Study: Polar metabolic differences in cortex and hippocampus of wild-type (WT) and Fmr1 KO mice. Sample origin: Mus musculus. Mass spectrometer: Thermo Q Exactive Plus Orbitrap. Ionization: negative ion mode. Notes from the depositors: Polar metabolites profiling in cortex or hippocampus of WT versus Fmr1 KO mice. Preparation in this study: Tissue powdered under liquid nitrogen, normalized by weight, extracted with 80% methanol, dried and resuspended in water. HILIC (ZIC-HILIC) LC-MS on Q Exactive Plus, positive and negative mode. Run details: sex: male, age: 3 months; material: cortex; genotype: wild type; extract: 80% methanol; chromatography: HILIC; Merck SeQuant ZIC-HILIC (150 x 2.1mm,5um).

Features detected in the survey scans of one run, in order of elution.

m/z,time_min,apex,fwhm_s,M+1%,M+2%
147.067,11.92,1.1e5,7,-,-
107.024,11.92,1.1e5,6,-,-
254.991,11.92,1.1e5,17,-,-
150.066,11.92,1.0e5,9,-,-
189.077,11.92,1.0e5,6,-,-
124.051,11.92,9.9e4,6,-,-
162.066,11.92,9.9e4,7,-,-
81.044,11.92,9.5e4,6,-,-
172.062,11.92,9.4e4,6,-,-
202.073,11.92,9.3e4,6,-,-
137.035,11.92,8.4e4,6,-,-
82.040,11.92,8.2e4,22,-,-
93.008,11.92,7.8e4,6,-,-
187.062,11.92,7.6e4,7,-,-
216.089,11.92,7.6e4,6,-,-
110.035,11.92,7.5e4,9,-,-
149.046,11.92,7.3e4,7,-,-
146.071,11.92,7.2e4,6,-,-
95.024,11.92,7.2e4,6,-,-
144.056,11.92,7.0e4,7,-,-
177.077,11.92,6.8e4,7,-,-
125.035,11.92,6.8e4,7,-,-
160.051,11.92,6.8e4,7,-,-
146.035,11.92,6.6e4,7,-,-
198.078,11.92,6.2e4,6,-,-
119.024,11.92,6.0e4,7,-,-
190.073,11.92,5.9e4,4,-,-
201.077,11.92,5.9e4,6,-,-
116.024,11.92,5.6e4,6,-,-
138.066,11.92,5.3e4,6,-,-
174.067,11.92,5.3e4,4,-,-
210.078,11.92,5.2e4,6,-,-
135.055,11.92,4.8e4,7,-,-
228.089,11.92,4.8e4,3,-,-
133.040,11.92,4.7e4,7,-,-
164.046,11.92,4.5e4,7,-,-
139.050,11.92,4.5e4,6,-,-
99.019,11.92,4.2e4,9,-,-
113.034,11.92,3.9e4,10,-,-
110.024,11.92,3.9e4,7,-,-
188.057,11.92,3.8e4,6,-,-
241.084,11.92,3.6e4,7,-,-
151.050,11.92,3.1e4,6,-,-
134.864,11.95,7.5e4,38,-,-
123.901,11.95,5.5e4,68,-,-
126.055,11.95,3.6e4,45,-,-
120.995,11.97,3.0e4,17,-,-
248.023,11.99,6.9e4,24,-,-
137.060,11.99,3.3e4,22,-,-
204.033,12.02,7.9e4,20,-,-
271.473,12.02,7.1e4,8,20,-
523.988,12.02,4.3e4,19,11,-
132.867,12.04,1.2e5,38,-,-
543.969,12.05,6.5e4,20,-,-
543.952,12.07,2.0e5,20,31,20
135.044,12.07,3.0e4,20,-,-
145.051,12.09,2.4e5,6,-,-
131.035,12.09,1.9e5,6,-,-
136.948,12.09,4.9e4,76,-,-
228.089,12.09,4.6e4,4,-,-
214.072,12.09,4.3e4,6,-,-
201.077,12.09,4.3e4,23,-,-
225.089,12.09,3.5e4,6,-,-
96.959,12.12,1.6e5,18,-,-
136.862,12.14,3.2e4,23,-,-
152.926,12.16,3.8e4,82,-,-
386.034,12.17,3.4e4,13,-,-
131.035,12.19,9.3e4,6,-,-
210.931,12.21,3.7e4,25,-,-
485.199,12.21,3.5e4,20,-,-
158.943,12.24,5.7e4,34,-,-
173.117,12.24,3.1e4,13,-,-
135.055,12.29,3.7e4,19,-,-
103.039,12.29,3.0e4,98,-,-
323.146,12.29,5.3e4,19,-,-
147.067,12.31,9.1e4,19,-,-
189.077,12.31,6.8e4,15,-,-
149.046,12.31,4.9e4,13,-,-
196.928,12.31,4.5e4,52,-,-
176.941,12.31,4.4e4,50,-,-
125.035,12.31,4.2e4,13,-,-
110.999,12.31,3.9e4,165,-,-
140.071,12.31,3.7e4,143,-,-
174.066,12.31,3.5e4,7,-,-
198.917,12.31,3.3e4,60,-,-
210.078,12.31,3.1e4,7,-,-
131.035,12.33,1.4e5,9,-,-
180.957,12.33,4.1e4,29,-,-
116.024,12.33,3.6e4,19,-,-
192.919,12.33,3.6e4,32,-,-
190.073,12.33,3.5e4,12,-,-
150.030,12.33,3.3e4,10,-,-
213.089,12.33,3.0e4,13,-,-
240.871,12.36,2.1e5,39,-,-
238.870,12.36,1.5e5,42,-,-
162.892,12.36,4.3e4,31,-,-
155.107,12.36,3.6e4,17,-,-
99.019,12.36,3.3e4,25,-,-
237.871,12.38,1.4e5,42,-,-
160.892,12.38,3.6e4,28,-,-
